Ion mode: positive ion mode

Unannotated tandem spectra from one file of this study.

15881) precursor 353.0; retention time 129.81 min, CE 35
{"peakList": {"237.2": 6, "273.1": 6, "275.0": 11, "277.0": 8, "280.5": 8, "282.1": 100, "283.2": 27, "293.1": 11, "294.9": 6, "308.1": 8, "308.8": 13, "310.1": 17, "311.1": 23, "312.0": 17, "324.9": 9, "328.8": 19, "329.8": 38, "334.6": 23, "335.3": 11, "336.5": 6, "347.8": 8, "352.6": 12}}

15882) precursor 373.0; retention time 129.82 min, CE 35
{"peakList": {"129.0": 25, "129.9": 12, "146.9": 35, "147.9": 14, "187.0": 12, "240.6": 15, "259.1": 30, "260.1": 38, "299.0": 11, "299.9": 11, "302.0": 7, "312.0": 10, "313.1": 14, "315.1": 8, "331.0": 14, "332.0": 10, "349.8": 16, "354.1": 10, "355.1": 33, "356.1": 32, "357.2": 100, "372.8": 36}}

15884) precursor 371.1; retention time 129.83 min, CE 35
{"peakList": {"110.7": 2, "128.9": 9, "146.9": 6, "240.8": 4, "258.2": 1, "258.9": 9, "298.7": 3, "299.9": 2, "300.8": 1, "310.1": 1, "311.2": 3, "312.1": 1, "328.1": 1, "329.4": 4, "330.2": 4, "343.2": 1, "347.0": 2, "347.8": 7, "353.0": 5, "355.1": 100, "356.5": 1, "370.9": 4}}

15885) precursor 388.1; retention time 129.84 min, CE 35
{"peakList": {"259.9": 20, "261.8": 22, "271.9": 30, "298.1": 11, "300.1": 22, "312.3": 11, "315.4": 15, "316.1": 58, "317.1": 16, "318.0": 21, "327.6": 15, "328.2": 34, "343.2": 15, "344.1": 18, "345.1": 11, "346.0": 39, "347.0": 42, "364.9": 100, "369.9": 66, "371.2": 24, "378.5": 15, "387.7": 40}}

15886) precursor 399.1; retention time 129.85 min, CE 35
{"peakList": {"129.0": 25, "255.1": 71, "273.1": 24, "311.0": 38, "321.0": 71, "322.9": 72, "327.3": 33, "338.0": 39, "343.1": 18, "356.3": 28, "357.3": 42, "358.2": 22, "370.8": 18, "374.8": 31, "375.8": 30, "380.5": 34, "381.2": 49, "383.1": 39, "384.1": 37, "386.8": 29, "389.3": 25, "398.8": 100}}

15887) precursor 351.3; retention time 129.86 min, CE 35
{"peakList": {"218.9": 17, "232.9": 24, "258.9": 16, "260.9": 17, "272.9": 32, "275.0": 53, "276.8": 24, "278.5": 28, "280.0": 20, "291.2": 14, "293.0": 13, "306.1": 17, "306.9": 44, "307.9": 15, "308.9": 20, "310.1": 74, "322.8": 53, "324.9": 16, "327.2": 21, "327.9": 100, "333.1": 55, "334.2": 15}}

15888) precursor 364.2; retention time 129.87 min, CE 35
{"peakList": {"244.0": 9, "245.0": 8, "247.0": 10, "247.9": 11, "274.0": 10, "276.0": 10, "288.0": 16, "289.8": 18, "291.0": 18, "292.0": 15, "304.1": 21, "306.1": 74, "307.3": 9, "319.0": 9, "320.1": 100, "320.9": 11, "323.0": 19, "340.8": 17, "345.3": 8, "346.1": 30, "358.7": 10, "363.9": 21}}

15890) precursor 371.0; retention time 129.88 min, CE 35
{"peakList": {"128.9": 4, "146.8": 3, "254.1": 2, "259.0": 3, "265.3": 2, "281.1": 2, "287.1": 2, "296.3": 2, "297.1": 2, "300.1": 3, "310.1": 10, "311.1": 5, "328.3": 3, "329.2": 4, "330.0": 3, "346.3": 2, "347.5": 9, "352.3": 5, "353.0": 6, "355.0": 100, "365.7": 2, "370.7": 10}}

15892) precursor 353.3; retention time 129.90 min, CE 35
{"peakList": {"209.0": 11, "264.0": 13, "275.0": 21, "277.2": 18, "278.9": 12, "282.2": 10, "283.2": 55, "290.8": 12, "293.1": 21, "308.9": 13, "310.3": 38, "312.0": 51, "312.9": 14, "313.7": 11, "325.2": 12, "326.8": 28, "329.0": 26, "329.8": 100, "335.1": 78, "335.9": 12, "342.9": 14, "351.8": 10}}

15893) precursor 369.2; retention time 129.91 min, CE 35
{"peakList": {"149.1": 15, "240.0": 12, "281.0": 20, "282.0": 25, "295.0": 19, "296.9": 14, "297.8": 12, "298.8": 58, "308.9": 15, "310.1": 40, "312.4": 28, "313.3": 15, "325.0": 24, "327.2": 91, "328.1": 87, "340.9": 18, "344.4": 18, "345.9": 100, "351.1": 39, "363.0": 12, "363.9": 20, "368.9": 95}}

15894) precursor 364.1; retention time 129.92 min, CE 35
{"peakList": {"161.8": 8, "217.9": 8, "244.0": 9, "246.4": 12, "247.0": 19, "248.1": 17, "251.0": 8, "274.1": 10, "289.9": 10, "290.7": 9, "304.0": 9, "306.0": 85, "307.0": 8, "318.9": 22, "320.0": 100, "321.1": 16, "323.2": 19, "340.2": 12, "340.8": 14, "345.5": 12, "346.2": 32, "363.9": 13}}

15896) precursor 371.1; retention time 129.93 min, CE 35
{"peakList": {"110.9": 1, "128.9": 8, "146.9": 11, "240.9": 5, "259.1": 10, "281.1": 1, "283.1": 2, "296.6": 1, "299.6": 1, "300.6": 1, "307.1": 1, "311.1": 6, "327.1": 3, "329.7": 4, "344.8": 1, "347.7": 8, "353.1": 4, "355.0": 100, "359.8": 1, "361.3": 2, "365.1": 3, "370.8": 8}}

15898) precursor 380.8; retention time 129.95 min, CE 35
{"peakList": {"274.2": 35, "289.9": 35, "291.1": 69, "292.0": 28, "293.0": 35, "307.2": 33, "308.2": 29, "319.8": 37, "324.1": 49, "325.0": 29, "336.1": 27, "337.0": 45, "339.0": 37, "340.0": 49, "351.6": 26, "352.8": 86, "356.6": 42, "357.8": 34, "362.0": 100, "363.2": 93, "366.0": 35, "381.0": 86}}

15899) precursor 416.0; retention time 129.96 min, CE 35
{"peakList": {"243.9": 19, "261.7": 20, "280.0": 22, "300.3": 27, "323.0": 19, "326.1": 24, "327.3": 24, "328.2": 34, "341.9": 41, "343.0": 31, "344.6": 80, "345.8": 76, "359.9": 27, "371.5": 22, "372.3": 20, "374.9": 83, "391.9": 33, "392.9": 100, "397.4": 19, "398.1": 44, "400.3": 35, "415.9": 26}}

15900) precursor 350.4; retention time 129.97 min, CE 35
{"peakList": {"204.0": 15, "232.9": 36, "259.9": 20, "261.9": 18, "264.1": 18, "273.3": 23, "274.0": 18, "275.1": 39, "276.0": 15, "288.0": 18, "290.1": 42, "292.0": 17, "305.8": 84, "307.1": 29, "308.9": 54, "321.9": 24, "326.2": 19, "326.8": 100, "327.8": 18, "331.9": 69, "333.1": 24, "350.0": 38}}

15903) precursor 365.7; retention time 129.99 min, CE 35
{"peakList": {"213.0": 30, "245.1": 59, "248.1": 30, "252.0": 25, "274.9": 25, "275.9": 26, "293.0": 29, "293.9": 27, "304.0": 24, "305.1": 49, "306.0": 44, "307.2": 68, "308.1": 24, "321.0": 73, "322.0": 100, "323.0": 35, "324.1": 49, "337.0": 25, "341.7": 53, "347.1": 81, "348.0": 44, "365.9": 62}}

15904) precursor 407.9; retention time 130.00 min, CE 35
{"peakList": {"317.7": 100, "318.9": 29, "331.0": 8, "332.0": 8, "333.0": 13, "334.0": 11, "335.5": 25, "336.7": 13, "338.7": 11, "347.1": 24, "347.9": 8, "363.0": 13, "365.1": 18, "366.2": 11, "380.0": 13, "383.0": 8, "383.9": 12, "384.7": 10, "389.2": 24, "390.1": 9, "398.6": 10, "407.8": 16}}

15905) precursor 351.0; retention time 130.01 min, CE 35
{"peakList": {"232.9": 22, "245.9": 19, "246.9": 26, "263.4": 24, "264.8": 35, "272.9": 40, "274.9": 96, "276.9": 30, "291.0": 29, "292.1": 32, "292.9": 30, "306.0": 43, "307.0": 74, "310.0": 35, "322.8": 46, "324.1": 19, "327.2": 47, "327.9": 100, "332.2": 20, "333.1": 50, "338.8": 25, "350.9": 60}}

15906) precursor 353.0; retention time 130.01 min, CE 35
{"peakList": {"233.1": 10, "261.1": 6, "262.3": 7, "264.3": 6, "275.0": 11, "277.0": 11, "281.0": 6, "282.1": 100, "283.3": 37, "292.9": 14, "309.0": 19, "310.3": 12, "311.1": 15, "312.0": 18, "325.1": 15, "326.9": 9, "328.9": 32, "330.0": 61, "334.2": 28, "335.1": 30, "347.6": 8, "353.0": 28}}

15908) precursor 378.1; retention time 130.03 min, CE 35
{"peakList": {"246.0": 12, "248.0": 12, "254.0": 11, "262.2": 12, "265.8": 24, "288.0": 19, "304.1": 11, "306.1": 12, "317.9": 20, "319.9": 24, "322.0": 100, "323.0": 11, "333.4": 15, "334.1": 60, "335.0": 12, "336.0": 15, "336.9": 19, "350.0": 11, "359.4": 13, "360.2": 22, "375.2": 21, "377.9": 19}}

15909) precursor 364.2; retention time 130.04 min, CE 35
{"peakList": {"244.1": 11, "247.0": 12, "248.1": 27, "276.2": 10, "287.9": 12, "289.9": 18, "291.2": 11, "292.0": 14, "304.0": 19, "306.0": 76, "307.0": 15, "308.2": 9, "319.2": 19, "320.0": 100, "321.0": 20, "323.0": 11, "340.1": 14, "340.9": 15, "346.1": 26, "355.5": 9, "358.0": 11, "364.0": 21}}

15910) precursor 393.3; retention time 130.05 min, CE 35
{"peakList": {"149.0": 49, "150.0": 25, "151.0": 38, "281.0": 48, "290.4": 20, "302.9": 42, "304.8": 23, "305.9": 25, "319.0": 38, "320.1": 52, "320.9": 27, "331.0": 25, "333.0": 30, "334.6": 19, "337.1": 58, "349.0": 30, "351.3": 26, "352.1": 77, "364.7": 31, "369.8": 41, "375.0": 100, "384.1": 21}}

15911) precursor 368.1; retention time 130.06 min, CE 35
{"peakList": {"148.9": 24, "177.0": 49, "250.0": 26, "277.8": 28, "279.6": 15, "280.9": 14, "293.9": 45, "296.1": 14, "296.9": 11, "297.8": 25, "307.9": 25, "308.8": 11, "310.0": 28, "311.7": 35, "323.9": 57, "326.4": 22, "327.1": 31, "344.1": 18, "345.0": 39, "350.0": 100, "353.0": 11, "367.8": 38}}

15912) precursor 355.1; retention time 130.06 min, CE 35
{"peakList": {"264.5": 2, "265.2": 1, "267.0": 23, "268.2": 2, "269.1": 9, "282.9": 2, "284.9": 100, "292.9": 2, "295.1": 2, "299.2": 2, "310.8": 6, "313.0": 1, "314.0": 8, "326.9": 3, "328.5": 3, "330.8": 3, "331.9": 12, "336.9": 11, "339.1": 9, "344.7": 4, "345.7": 2, "354.8": 10}}

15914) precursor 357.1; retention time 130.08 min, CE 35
{"peakList": {"114.8": 14, "214.0": 9, "226.1": 6, "244.7": 10, "253.1": 7, "267.1": 10, "268.0": 11, "269.0": 26, "269.9": 8, "270.9": 8, "283.0": 8, "284.8": 16, "286.1": 13, "286.9": 100, "297.1": 25, "313.0": 12, "314.8": 12, "316.0": 45, "332.9": 7, "333.8": 15, "339.1": 29, "357.0": 46}}

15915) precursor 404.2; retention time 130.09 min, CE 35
{"peakList": {"229.9": 17, "247.9": 55, "270.1": 23, "274.1": 17, "275.9": 64, "287.7": 17, "314.0": 51, "315.1": 21, "328.0": 26, "330.3": 39, "331.1": 24, "331.9": 36, "340.2": 23, "344.0": 47, "361.3": 28, "362.1": 27, "362.7": 40, "380.5": 58, "385.8": 100, "386.8": 24, "396.5": 17, "403.9": 64}}

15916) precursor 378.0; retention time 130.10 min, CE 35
{"peakList": {"246.0": 17, "248.0": 14, "262.2": 24, "265.7": 18, "290.0": 15, "292.9": 15, "301.4": 12, "304.1": 19, "306.9": 11, "317.8": 30, "319.2": 14, "320.1": 16, "322.0": 100, "332.9": 17, "334.1": 78, "336.9": 21, "350.0": 16, "354.6": 17, "359.6": 24, "363.1": 15, "365.6": 12, "377.8": 23}}

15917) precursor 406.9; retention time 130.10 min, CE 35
{"peakList": {"289.1": 12, "316.1": 13, "316.9": 39, "317.9": 33, "330.0": 25, "333.1": 16, "334.0": 14, "335.0": 16, "345.4": 23, "346.1": 100, "348.2": 28, "362.2": 20, "363.3": 24, "364.3": 13, "365.0": 17, "378.6": 15, "382.6": 19, "383.7": 26, "386.5": 13, "388.2": 27, "389.0": 25, "406.7": 34}}

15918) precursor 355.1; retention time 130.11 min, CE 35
{"peakList": {"265.0": 3, "267.0": 28, "269.0": 10, "282.8": 2, "284.9": 100, "285.6": 2, "291.2": 2, "294.2": 2, "295.2": 3, "310.7": 5, "312.8": 2, "314.1": 6, "326.8": 2, "328.8": 3, "331.2": 4, "331.9": 9, "336.8": 8, "339.1": 4, "340.1": 2, "344.7": 3, "349.8": 2, "354.9": 9}}

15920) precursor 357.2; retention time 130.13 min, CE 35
{"peakList": {"114.9": 28, "133.0": 16, "245.1": 24, "267.1": 11, "269.0": 28, "269.9": 10, "271.0": 11, "284.8": 29, "285.9": 19, "286.9": 100, "297.0": 37, "298.0": 10, "313.3": 10, "315.1": 12, "316.0": 50, "328.9": 10, "333.8": 15, "338.5": 14, "339.2": 34, "340.1": 9, "348.6": 8, "357.1": 46}}

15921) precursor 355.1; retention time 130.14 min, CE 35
{"peakList": {"264.9": 3, "267.0": 28, "268.9": 9, "280.1": 2, "281.0": 2, "284.9": 100, "295.2": 2, "310.9": 6, "312.1": 2, "313.1": 2, "314.0": 7, "326.8": 2, "328.8": 3, "330.7": 2, "331.9": 13, "336.3": 4, "337.1": 9, "339.2": 4, "344.7": 5, "349.7": 2, "353.0": 2, "354.8": 18}}

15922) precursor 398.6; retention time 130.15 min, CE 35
{"peakList": {"306.1": 25, "308.0": 54, "310.2": 24, "311.2": 20, "320.9": 41, "323.0": 35, "324.1": 38, "325.5": 28, "327.1": 21, "338.2": 85, "340.2": 27, "353.1": 21, "354.1": 25, "355.1": 19, "356.4": 29, "357.0": 100, "374.8": 69, "380.0": 91, "381.0": 39, "383.1": 87, "389.3": 29, "398.7": 41}}

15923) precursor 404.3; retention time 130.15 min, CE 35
{"peakList": {"229.9": 21, "247.9": 55, "269.8": 28, "276.0": 47, "277.7": 21, "287.9": 27, "314.1": 47, "316.2": 17, "328.0": 35, "329.8": 31, "330.9": 22, "332.0": 54, "340.1": 42, "344.1": 50, "360.1": 21, "361.3": 41, "362.1": 20, "363.0": 56, "376.2": 33, "380.7": 51, "386.1": 100, "387.2": 30}}

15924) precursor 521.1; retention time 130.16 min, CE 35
{"peakList": {"281.1": 49, "282.2": 32, "283.0": 31, "297.4": 4, "298.8": 92, "299.8": 60, "300.9": 52, "359.5": 3, "399.5": 2, "416.1": 6, "417.0": 7, "448.4": 3, "449.3": 2, "476.9": 3, "479.9": 6, "497.3": 3, "503.0": 13, "504.1": 100, "505.0": 98, "512.1": 4, "514.6": 2, "521.0": 4}}

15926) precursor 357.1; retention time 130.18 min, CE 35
{"peakList": {"244.9": 11, "266.9": 18, "269.0": 31, "283.1": 8, "283.8": 8, "284.9": 33, "286.1": 21, "287.0": 100, "297.0": 36, "299.1": 14, "313.0": 10, "314.3": 13, "315.3": 12, "316.0": 34, "329.0": 18, "333.6": 47, "338.9": 57, "342.9": 11, "345.4": 11, "348.0": 14, "351.5": 13, "354.0": 14}}

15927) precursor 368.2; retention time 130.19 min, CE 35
{"peakList": {"148.9": 28, "177.1": 42, "249.9": 25, "278.0": 13, "292.0": 13, "294.0": 33, "296.1": 16, "308.1": 20, "311.7": 25, "323.3": 14, "324.0": 12, "325.1": 21, "326.9": 50, "328.0": 13, "339.8": 19, "340.9": 16, "343.8": 11, "344.9": 78, "345.9": 11, "349.9": 100, "358.8": 12, "362.9": 19}}

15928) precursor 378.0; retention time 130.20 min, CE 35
{"peakList": {"246.0": 13, "248.0": 18, "266.0": 22, "286.9": 12, "288.0": 13, "301.1": 11, "304.2": 21, "317.4": 15, "318.1": 20, "322.0": 100, "333.0": 31, "334.0": 73, "334.7": 12, "337.0": 17, "349.8": 24, "354.2": 11, "355.0": 11, "359.4": 15, "360.0": 21, "363.5": 12, "369.0": 11, "378.0": 14}}

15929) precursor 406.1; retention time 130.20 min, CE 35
{"peakList": {"149.0": 27, "286.1": 31, "316.0": 97, "316.8": 100, "318.1": 24, "329.4": 26, "332.2": 25, "333.4": 72, "334.6": 55, "346.1": 72, "348.2": 42, "362.0": 39, "362.9": 38, "364.2": 56, "365.1": 63, "380.5": 40, "382.9": 34, "387.5": 36, "388.1": 66, "393.9": 25, "396.3": 24, "405.7": 85}}

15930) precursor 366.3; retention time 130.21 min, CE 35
{"peakList": {"244.1": 16, "249.9": 21, "255.6": 14, "273.7": 16, "275.9": 45, "290.2": 13, "292.0": 21, "293.9": 18, "295.0": 15, "306.1": 26, "322.0": 56, "322.9": 19, "324.0": 20, "325.1": 30, "337.7": 22, "339.5": 24, "342.9": 24, "348.0": 100, "349.0": 19, "351.0": 12, "357.0": 20, "366.7": 21}}

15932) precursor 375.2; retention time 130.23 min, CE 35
{"peakList": {"202.0": 15, "215.9": 14, "247.0": 26, "256.9": 16, "284.8": 33, "298.9": 17, "301.0": 35, "302.3": 31, "303.1": 27, "314.4": 16, "315.1": 21, "316.1": 23, "329.9": 14, "331.1": 52, "331.8": 14, "333.9": 49, "346.8": 17, "348.0": 33, "351.7": 100, "357.0": 82, "359.1": 34, "363.2": 22}}

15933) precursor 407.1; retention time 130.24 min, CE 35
{"peakList": {"262.0": 12, "316.3": 9, "316.9": 50, "317.9": 100, "331.0": 9, "333.2": 11, "334.4": 25, "335.5": 41, "345.1": 10, "346.1": 29, "347.1": 20, "348.1": 26, "362.0": 14, "363.0": 16, "364.3": 16, "365.2": 13, "365.9": 10, "378.9": 17, "383.8": 26, "389.1": 17, "398.3": 13, "407.1": 20}}

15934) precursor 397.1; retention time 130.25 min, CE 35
{"peakList": {"277.9": 24, "279.0": 26, "310.2": 64, "318.8": 23, "320.9": 100, "321.8": 24, "323.0": 50, "325.1": 15, "325.9": 12, "336.8": 37, "340.0": 35, "341.0": 55, "353.0": 21, "355.1": 30, "355.9": 66, "368.9": 14, "373.9": 81, "378.5": 22, "379.3": 24, "388.6": 25, "391.1": 18, "396.8": 32}}

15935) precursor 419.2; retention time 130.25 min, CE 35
{"peakList": {"247.3": 19, "276.2": 30, "293.0": 25, "305.4": 19, "329.0": 84, "330.0": 80, "345.0": 25, "346.2": 23, "346.8": 31, "358.2": 33, "359.0": 31, "362.4": 32, "374.7": 71, "376.7": 19, "377.8": 57, "390.2": 24, "392.9": 19, "394.7": 23, "395.7": 80, "400.9": 100, "404.4": 32, "418.8": 78}}

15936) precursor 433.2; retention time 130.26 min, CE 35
{"peakList": {"208.9": 12, "210.9": 20, "305.0": 11, "318.9": 13, "320.9": 95, "322.8": 100, "358.9": 12, "359.9": 7, "361.1": 19, "362.1": 11, "372.7": 14, "373.7": 7, "390.0": 14, "391.2": 12, "392.0": 30, "409.3": 13, "410.0": 18, "413.2": 11, "414.9": 48, "416.1": 10, "422.2": 8, "423.7": 10}}

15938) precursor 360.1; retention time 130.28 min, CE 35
{"peakList": {"240.1": 10, "244.2": 29, "261.9": 12, "270.0": 17, "285.9": 31, "287.1": 11, "288.0": 29, "289.2": 11, "290.0": 13, "300.1": 26, "301.2": 10, "302.1": 14, "303.7": 22, "316.0": 47, "317.1": 17, "317.9": 17, "318.8": 40, "336.9": 100, "341.5": 20, "342.1": 31, "348.4": 15, "359.8": 49}}

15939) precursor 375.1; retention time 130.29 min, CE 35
{"peakList": {"247.1": 25, "256.9": 33, "301.0": 26, "302.0": 30, "303.0": 30, "304.0": 31, "315.0": 25, "317.1": 27, "330.8": 67, "332.0": 24, "333.0": 24, "333.9": 100, "346.9": 37, "349.0": 27, "351.1": 26, "351.7": 86, "356.9": 64, "358.3": 29, "359.1": 47, "362.8": 25, "364.8": 30, "374.9": 50}}

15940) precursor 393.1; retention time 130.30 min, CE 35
{"peakList": {"148.9": 100, "150.0": 39, "167.0": 17, "167.9": 21, "260.6": 19, "261.9": 13, "273.1": 10, "278.7": 16, "279.5": 16, "280.2": 40, "303.0": 20, "305.1": 11, "319.0": 12, "320.0": 11, "335.0": 12, "337.1": 37, "348.3": 14, "350.5": 21, "364.8": 11, "375.2": 20, "384.3": 12, "393.0": 15}}

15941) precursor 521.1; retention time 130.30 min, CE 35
{"peakList": {"221.1": 4, "281.0": 45, "282.0": 40, "283.0": 32, "298.6": 89, "299.7": 80, "300.8": 51, "329.0": 3, "358.7": 2, "359.9": 2, "416.2": 8, "417.1": 7, "437.7": 2, "442.3": 3, "463.5": 2, "476.7": 2, "478.3": 2, "479.9": 5, "502.6": 4, "503.4": 21, "504.1": 100, "505.2": 88}}

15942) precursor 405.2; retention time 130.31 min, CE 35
{"peakList": {"219.9": 16, "247.1": 16, "276.2": 18, "315.0": 25, "316.0": 40, "332.1": 25, "333.1": 42, "341.0": 15, "345.1": 31, "346.9": 15, "360.5": 23, "361.3": 19, "362.0": 25, "362.8": 31, "364.1": 44, "376.9": 19, "381.2": 30, "381.9": 46, "386.3": 22, "387.1": 78, "396.0": 15, "405.0": 100}}

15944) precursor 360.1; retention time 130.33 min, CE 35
{"peakList": {"216.0": 13, "243.3": 11, "244.1": 31, "261.8": 16, "270.1": 21, "274.1": 14, "284.0": 18, "285.9": 38, "287.9": 34, "289.9": 20, "300.0": 42, "302.1": 19, "304.1": 12, "315.9": 96, "317.0": 11, "318.0": 28, "319.0": 52, "336.2": 13, "336.9": 100, "341.4": 12, "342.1": 45, "350.7": 12}}

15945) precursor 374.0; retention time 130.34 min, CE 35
{"peakList": {"187.1": 8, "245.9": 14, "258.0": 8, "268.0": 13, "285.8": 13, "299.9": 11, "301.9": 27, "303.5": 9, "314.0": 13, "315.9": 9, "330.0": 20, "331.9": 10, "332.9": 28, "346.1": 12, "350.8": 100, "354.0": 10, "355.4": 22, "356.3": 50, "358.2": 18, "362.0": 9, "364.3": 8, "373.8": 31}}

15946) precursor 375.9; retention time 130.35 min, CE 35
{"peakList": {"256.4": 26, "262.1": 23, "262.8": 22, "288.0": 32, "302.0": 32, "304.1": 57, "305.0": 26, "316.2": 49, "318.1": 24, "319.2": 25, "331.0": 28, "332.0": 71, "333.0": 21, "334.0": 39, "334.9": 27, "348.0": 75, "352.0": 74, "352.8": 31, "357.2": 41, "358.1": 100, "359.1": 30, "375.9": 48}}

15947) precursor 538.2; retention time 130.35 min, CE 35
{"peakList": {"221.2": 2, "223.1": 2, "238.8": 2, "240.0": 1, "281.1": 39, "282.0": 24, "283.1": 27, "297.1": 2, "298.7": 60, "299.8": 36, "300.8": 36, "341.1": 2, "342.2": 1, "359.6": 1, "360.6": 2, "415.1": 2, "416.0": 6, "417.2": 9, "477.8": 1, "520.0": 85, "521.0": 100, "528.9": 3}}

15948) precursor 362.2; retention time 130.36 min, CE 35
{"peakList": {"171.9": 16, "245.1": 22, "246.1": 24, "270.2": 17, "274.1": 21, "288.0": 51, "289.6": 48, "290.9": 23, "291.9": 17, "302.1": 69, "304.2": 43, "317.3": 40, "318.0": 100, "319.1": 64, "319.9": 56, "321.0": 69, "333.8": 32, "335.6": 17, "338.8": 35, "344.0": 86, "350.1": 36, "353.8": 16}}

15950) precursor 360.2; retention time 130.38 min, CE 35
{"peakList": {"241.9": 13, "244.0": 31, "269.9": 22, "284.1": 17, "286.1": 52, "287.2": 15, "288.1": 28, "289.9": 15, "300.0": 43, "302.0": 23, "304.1": 14, "316.0": 66, "317.0": 12, "318.2": 31, "319.0": 50, "331.0": 12, "333.1": 15, "336.2": 22, "336.8": 100, "342.0": 52, "348.1": 21, "360.0": 45}}

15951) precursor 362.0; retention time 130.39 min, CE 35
{"peakList": {"203.9": 17, "245.1": 21, "280.8": 15, "286.0": 19, "288.0": 37, "289.9": 58, "301.8": 54, "304.1": 28, "305.6": 17, "316.7": 26, "317.9": 100, "318.8": 33, "319.8": 59, "320.8": 37, "334.0": 21, "335.4": 24, "338.9": 22, "343.6": 28, "344.3": 43, "347.0": 16, "349.7": 15, "361.7": 56}}

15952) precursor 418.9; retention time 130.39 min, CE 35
{"peakList": {"274.9": 21, "290.1": 30, "326.2": 21, "330.1": 44, "344.0": 30, "345.0": 29, "346.1": 38, "346.9": 23, "347.9": 25, "358.1": 100, "374.1": 46, "375.6": 75, "377.0": 34, "377.9": 22, "389.9": 27, "394.1": 23, "395.4": 24, "398.9": 22, "400.1": 83, "401.2": 27, "406.8": 25, "418.7": 78}}

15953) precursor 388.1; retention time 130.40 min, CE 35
{"peakList": {"261.9": 15, "272.2": 28, "277.9": 13, "299.9": 19, "312.1": 15, "316.0": 53, "317.1": 14, "318.0": 14, "328.1": 51, "343.9": 30, "345.0": 13, "346.0": 40, "347.0": 44, "360.7": 13, "361.9": 11, "364.8": 100, "369.2": 13, "370.2": 74, "371.3": 31, "376.2": 20, "385.5": 16, "387.9": 40}}

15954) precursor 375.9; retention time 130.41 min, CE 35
{"peakList": {"245.0": 24, "247.0": 30, "262.2": 32, "263.0": 22, "285.6": 32, "288.1": 50, "302.2": 31, "303.1": 28, "303.9": 22, "316.1": 30, "331.1": 50, "331.9": 100, "332.8": 22, "333.7": 46, "334.9": 48, "347.8": 74, "351.6": 22, "352.7": 89, "357.1": 51, "358.0": 64, "359.0": 47, "375.5": 44}}

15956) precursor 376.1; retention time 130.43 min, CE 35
{"peakList": {"214.0": 16, "262.0": 16, "262.9": 23, "288.2": 22, "303.1": 18, "303.9": 32, "305.0": 17, "311.9": 27, "316.1": 25, "318.1": 24, "329.9": 20, "331.9": 92, "333.0": 36, "333.8": 41, "335.1": 46, "347.8": 69, "349.8": 15, "352.1": 22, "352.8": 100, "358.0": 94, "374.2": 15, "375.7": 69}}

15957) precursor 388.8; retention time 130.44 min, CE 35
{"peakList": {"260.1": 41, "271.4": 26, "312.0": 26, "315.3": 25, "316.0": 77, "317.1": 36, "328.0": 75, "329.1": 42, "330.1": 39, "331.5": 21, "344.0": 39, "345.0": 31, "346.1": 51, "347.0": 37, "347.9": 24, "362.6": 27, "364.2": 38, "365.1": 49, "370.1": 74, "371.2": 100, "379.6": 22, "389.0": 47}}

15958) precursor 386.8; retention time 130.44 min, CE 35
{"peakList": {"252.2": 24, "257.9": 20, "266.3": 26, "270.1": 27, "275.6": 24, "298.0": 51, "312.0": 23, "313.1": 31, "315.0": 21, "326.2": 56, "327.1": 41, "328.0": 29, "329.1": 49, "343.1": 22, "344.5": 21, "345.7": 34, "362.0": 25, "363.8": 46, "368.0": 66, "369.1": 80, "377.0": 20, "386.8": 100}}

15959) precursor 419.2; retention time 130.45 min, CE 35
{"peakList": {"274.1": 46, "275.0": 45, "290.9": 28, "300.7": 35, "329.4": 45, "330.0": 37, "345.1": 25, "346.8": 53, "348.0": 38, "350.3": 53, "358.1": 24, "361.0": 27, "374.6": 60, "376.1": 30, "378.0": 100, "391.1": 35, "395.9": 84, "401.1": 79, "407.6": 52, "409.9": 83, "413.5": 24, "419.6": 57}}
